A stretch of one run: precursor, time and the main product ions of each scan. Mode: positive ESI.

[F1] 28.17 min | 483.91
[
177.82, 4
220.58, 6
229.68, 11
232.80, 5
254.75, 8
283.05, 19
288.56, 24
370.32, 6
411.97, 3
464.90, 18
466.13, 100
467.16, 5
468.48, 6
483.84, 30
]

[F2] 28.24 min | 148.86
[
58.85, 2
85.86, 1
103.64, 2
107.02, 2
116.71, 2
122.93, 2
130.52, 2
148.84, 100
]

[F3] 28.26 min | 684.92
[
354.73, 12
355.83, 8
358.43, 20
359.56, 16
372.61, 4
373.47, 5
428.81, 100
429.75, 37
444.71, 5
460.01, 5
460.78, 5
666.29, 4
684.74, 7
]

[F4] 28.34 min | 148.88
[
72.53, 1
105.48, 1
120.88, 1
122.73, 3
130.67, 5
131.71, 3
146.85, 1
148.85, 100
]

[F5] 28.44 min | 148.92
[
55.72, 1
92.73, 3
104.69, 3
106.91, 1
107.95, 1
116.46, 1
118.96, 1
121.72, 1
130.46, 2
132.50, 1
138.83, 1
148.82, 100
]

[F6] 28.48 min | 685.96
[
299.04, 5
354.77, 12
355.79, 8
356.78, 7
357.73, 5
358.65, 15
359.58, 12
360.44, 11
372.68, 5
374.70, 3
428.82, 91
429.82, 100
430.76, 76
445.71, 5
446.55, 3
448.10, 3
460.38, 9
461.37, 8
462.46, 5
667.58, 9
668.53, 4
685.76, 8
]

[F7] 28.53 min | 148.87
[
66.81, 1
72.46, 2
104.68, 2
106.96, 1
118.74, 1
120.92, 2
130.18, 1
148.86, 100
]

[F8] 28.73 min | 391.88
[
112.52, 5
148.86, 68
166.68, 31
258.98, 3
259.80, 11
260.47, 37
278.63, 100
]

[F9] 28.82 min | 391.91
[
112.68, 4
148.89, 71
166.65, 36
259.14, 4
259.82, 5
260.43, 41
278.65, 100
279.51, 3
]

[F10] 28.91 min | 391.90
[
112.63, 5
148.89, 65
166.65, 29
259.86, 17
260.52, 36
278.63, 100
279.63, 4
]

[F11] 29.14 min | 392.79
[
112.41, 5
113.51, 3
148.82, 58
149.84, 48
166.68, 40
167.67, 12
168.86, 4
260.41, 37
261.46, 35
278.65, 42
279.63, 100
]

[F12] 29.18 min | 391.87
[
112.37, 6
148.86, 74
149.75, 3
162.85, 3
166.65, 34
260.37, 66
277.82, 3
278.66, 100
279.78, 3
]

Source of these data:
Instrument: LCQ Advantage
Run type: medium control
Treatment: taurolithocholic acid (TLCA)
Title: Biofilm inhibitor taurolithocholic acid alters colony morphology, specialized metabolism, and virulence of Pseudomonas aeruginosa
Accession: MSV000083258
